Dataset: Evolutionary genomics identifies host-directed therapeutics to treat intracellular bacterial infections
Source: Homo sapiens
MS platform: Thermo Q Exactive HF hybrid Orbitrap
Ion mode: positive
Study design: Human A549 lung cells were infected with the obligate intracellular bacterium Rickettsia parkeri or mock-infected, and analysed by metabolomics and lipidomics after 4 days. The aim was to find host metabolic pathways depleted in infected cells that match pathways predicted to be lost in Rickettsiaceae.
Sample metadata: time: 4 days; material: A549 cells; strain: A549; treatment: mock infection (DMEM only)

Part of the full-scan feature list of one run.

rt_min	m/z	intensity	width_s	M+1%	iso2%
4.28	864.5743	8.9e6	4	50	15
4.28	790.6304	3.2e6	5	52	-
4.28	392.2277	1.7e6	90	-	-
4.28	365.3047	1.2e6	4	-	-
4.28	708.5543	7.8e5	4	-	-
4.28	593.4373	7.2e5	3	-	-
4.29	784.5846	2.1e6	5	47	-
4.29	889.5762	1.0e6	4	-	-
4.29	800.5193	7.9e5	7	-	-
4.29	769.4987	1.3e6	4	-	-
4.29	829.5570	8.0e5	3	-	-
4.30	833.5176	1.3e6	3	48	-
4.31	764.5432	1.0e7	7	47	17
4.31	850.5437	5.0e6	4	50	-
4.31	747.5161	3.6e6	7	56	-
4.31	900.5584	3.4e6	6	49	-
4.31	826.5935	2.2e6	5	42	-
4.31	718.5286	2.0e6	3	-	-
4.31	573.4873	2.0e6	3	42	-
4.31	888.5737	1.6e6	5	-	-
4.31	760.5866	1.3e6	9	-	-
4.31	726.5424	1.1e6	3	-	-
4.32	736.5581	4.5e6	5	61	-
4.32	736.4912	3.4e6	4	52	22
4.32	758.4965	1.7e6	14	53	-
4.32	722.5421	1.6e6	5	-	-
4.32	758.5695	1.6e6	4	-	-
4.32	686.4746	1.3e6	9	57	-
4.32	301.7889	3.9e6	2	-	-
4.32	840.5732	2.8e6	4	41	-
4.32	1456.0325	2.4e6	3	99	51
4.32	1454.0754	1.5e6	2	-	-
4.32	1425.0153	1.4e6	2	76	46
4.32	1482.1149	1.3e6	3	-	-
4.32	1525.0423	1.2e6	2	-	-
4.32	1394.0197	1.2e6	4	107	-
4.33	1406.0196	7.4e6	3	82	-
4.33	725.5481	1.2e6	5	-	-
4.33	677.4902	1.2e6	4	-	-
4.34	1429.0730	2.8e6	3	94	45
4.34	678.8302	2.5e6	4	36	-
4.34	779.6286	1.1e6	4	-	-
4.35	301.7971	3.4e6	3	-	-
4.35	1455.0847	1.9e6	4	-	-
4.35	765.6112	1.7e6	4	-	-
4.35	810.6003	1.2e6	14	-	-
4.35	754.4975	1.2e6	2	-	-
4.35	716.4641	9.5e5	4	-	-
4.35	679.1883	8.6e5	3	-	-
4.35	1480.0929	8.1e5	4	-	-
4.35	1402.1119	6.9e6	3	78	39
4.35	1360.0189	7.6e5	3	-	-
4.36	701.2238	1.7e6	3	-	-
4.36	701.9110	1.1e6	3	-	-
4.37	1482.0477	2.0e6	2	57	-
4.37	689.5297	1.7e6	13	-	-
4.37	650.5111	4.6e6	3	41	-
4.37	802.5942	3.6e6	4	43	-
4.37	809.5153	3.0e6	6	-	-
4.37	808.5116	2.9e6	4	-	-
4.37	815.5611	2.4e6	6	-	-
4.37	801.6482	1.3e6	3	-	-
4.38	826.5425	5.5e6	4	44	-
4.38	926.5737	4.1e6	5	45	-
4.38	824.5792	9.2e5	3	-	-
4.39	1382.0190	3.9e6	2	87	-
4.39	337.2733	2.8e6	5	28	-
4.39	795.5129	7.4e5	2	-	-
4.40	429.3722	2.0e6	3	-	-
4.40	776.5177	1.8e6	2	40	-
4.40	448.3908	1.1e6	2	-	-
4.40	810.5210	1.1e6	3	-	-
4.40	1432.0351	4.5e6	4	86	-
4.40	1407.0803	1.5e6	7	-	-
4.40	817.5785	1.2e6	4	-	-
4.40	785.5135	7.9e5	4	-	-
4.41	773.5311	3.8e6	5	43	-
4.41	1477.0468	3.6e6	4	87	46
4.41	814.5581	3.6e6	11	-	-
4.41	1405.0729	3.6e6	9	-	-
4.41	805.6439	1.9e6	8	-	-
4.41	716.0149	1.4e6	4	-	-
4.41	1502.0482	1.1e6	3	-	-
4.41	436.2540	8.8e5	86	-	-
4.41	352.0142	7.9e5	3	-	-
4.42	1508.0667	4.8e6	6	80	-
4.42	1420.0347	2.0e6	4	95	-
4.42	830.6268	1.3e6	4	-	-
4.42	352.2647	7.2e5	2	-	-
4.42	704.4641	7.5e6	9	-	-
4.42	854.5671	6.5e6	5	52	-
4.42	708.5334	4.8e6	4	-	-
4.42	1563.0454	3.5e6	4	109	-
4.42	704.1976	3.2e6	3	41	-
4.42	600.5058	3.1e6	4	-	-
4.42	431.3517	3.1e6	4	-	-
4.42	705.8697	2.1e6	3	-	-
4.42	636.4593	1.4e6	11	-	-
4.42	352.0031	1.1e6	2	-	-
4.43	762.5736	5.8e6	6	54	-
4.43	1539.0451	4.3e6	3	74	61
4.43	704.8557	4.1e6	7	-	-
4.43	704.6155	4.0e6	8	-	-
4.43	704.1653	3.3e6	3	43	-
4.43	832.5682	9.3e5	8	-	-
4.44	859.5327	6.9e6	3	53	21
4.44	301.7885	4.1e6	2	-	-
4.44	1438.0096	3.1e6	2	-	-
4.44	791.6260	2.4e6	9	-	-
4.44	834.5280	2.2e6	5	-	-
4.44	734.5706	1.8e6	4	-	-
4.44	806.6471	1.3e6	3	-	-
4.44	1440.0152	1.2e6	3	-	-
4.45	575.5027	1.0e7	9	44	10
4.45	599.5036	8.4e6	4	-	-
4.45	835.5331	7.3e6	5	41	20
4.45	1569.0186	1.6e6	2	-	-
4.45	715.5118	1.3e6	4	-	-
4.45	760.5836	9.1e5	6	-	-
4.45	1447.0551	8.0e5	5	-	-
4.45	1458.0518	1.0e7	7	90	-
4.45	688.5261	3.7e6	14	-	-
4.45	792.5611	2.2e6	13	-	-
4.45	748.5552	1.8e6	8	-	-
4.45	550.4910	1.5e6	6	-	-
4.45	737.5045	1.1e6	2	-	-
4.46	301.7947	9.0e6	3	-	-
4.46	594.4852	5.7e6	3	52	-
4.46	714.5428	4.3e6	8	60	-
4.46	808.5709	1.9e6	3	-	-
4.46	890.5910	1.1e6	3	-	-
4.47	764.5561	2.7e6	5	-	-
4.47	686.5104	1.3e6	2	-	-
4.48	622.4801	2.0e6	3	-	-
4.48	727.5756	1.9e6	2	-	-
4.48	1535.0872	1.4e6	2	-	-
4.48	885.5481	1.1e7	5	-	-
4.48	426.4302	5.4e6	3	-	-
4.48	1406.0769	3.0e6	8	-	-
4.48	1446.0519	1.4e6	6	-	-
4.49	705.5833	4.0e6	7	-	-
4.49	1431.0874	2.8e6	2	-	-
4.49	705.1888	2.0e6	4	-	-
4.49	1528.0653	1.8e6	4	77	-
4.50	784.5130	6.8e6	4	57	-
4.50	1589.0625	6.0e6	4	83	-
4.50	703.4441	2.9e6	4	-	-
4.50	705.8746	2.2e6	3	-	-
4.50	726.5410	2.1e6	5	-	-
4.50	672.5400	2.1e6	3	-	-
4.50	704.2274	1.3e6	5	-	-
4.51	886.5528	5.3e6	5	33	-
4.51	1553.0762	1.5e6	4	-	-
4.51	358.7577	1.1e6	3	-	-
4.52	1466.0306	2.7e6	5	-	-
4.52	1439.0130	2.5e6	7	-	-
4.52	823.5457	1.7e6	3	-	-
4.53	1393.0744	6.2e6	2	71	27
4.53	1464.0227	4.3e6	4	-	-
4.53	1504.0647	1.6e6	5	-	-
4.53	1484.0670	8.4e6	6	90	-
4.53	738.5282	2.5e6	3	-	-
4.54	676.5266	7.6e6	3	43	-
4.54	816.5748	7.0e6	5	56	-
4.54	549.4879	4.9e6	4	51	-
4.55	762.5130	8.2e6	8	43	-
4.55	1565.0585	2.3e6	11	72	-
4.56	788.5912	3.4e6	12	59	-
4.56	731.1898	1.9e6	7	-	-
4.56	802.5948	1.9e6	3	-	-
4.56	864.5601	1.8e6	4	-	-
4.56	721.5868	4.1e6	4	44	-
4.57	1465.0272	4.3e6	6	-	-
4.57	725.0527	1.8e6	5	-	-
4.57	1493.0470	1.4e6	5	-	-
4.57	774.5722	1.4e6	3	-	-
4.57	1560.0973	1.3e6	2	-	-
4.58	810.5283	9.8e6	7	50	19
4.58	753.5226	5.2e6	10	-	-
4.58	730.8833	4.7e6	5	50	-
4.58	817.6424	2.8e6	5	59	-
4.58	832.6609	1.7e6	3	-	-
4.58	1541.0606	1.7e6	6	-	-
4.58	365.2731	1.5e6	4	-	-
4.58	365.0224	1.4e6	3	-	-
4.58	741.5289	1.6e6	5	122	-
4.58	365.0103	1.6e6	4	-	-
4.58	365.2613	1.5e6	3	-	-
4.59	662.4752	7.1e6	10	-	-
4.59	1490.0367	7.0e6	4	82	47
4.59	730.1753	5.6e6	10	44	-
4.59	729.4006	3.9e6	6	-	-
4.59	809.5729	3.6e6	4	-	-
4.59	1591.0791	2.3e6	8	-	-
4.59	1473.0702	1.8e6	5	-	-
4.59	862.5518	1.6e6	4	-	-
4.59	929.5938	1.2e6	7	-	-
4.60	752.5192	1.1e7	10	-	-
4.60	662.5108	3.5e6	4	52	-
4.60	1443.0248	1.3e6	2	-	-
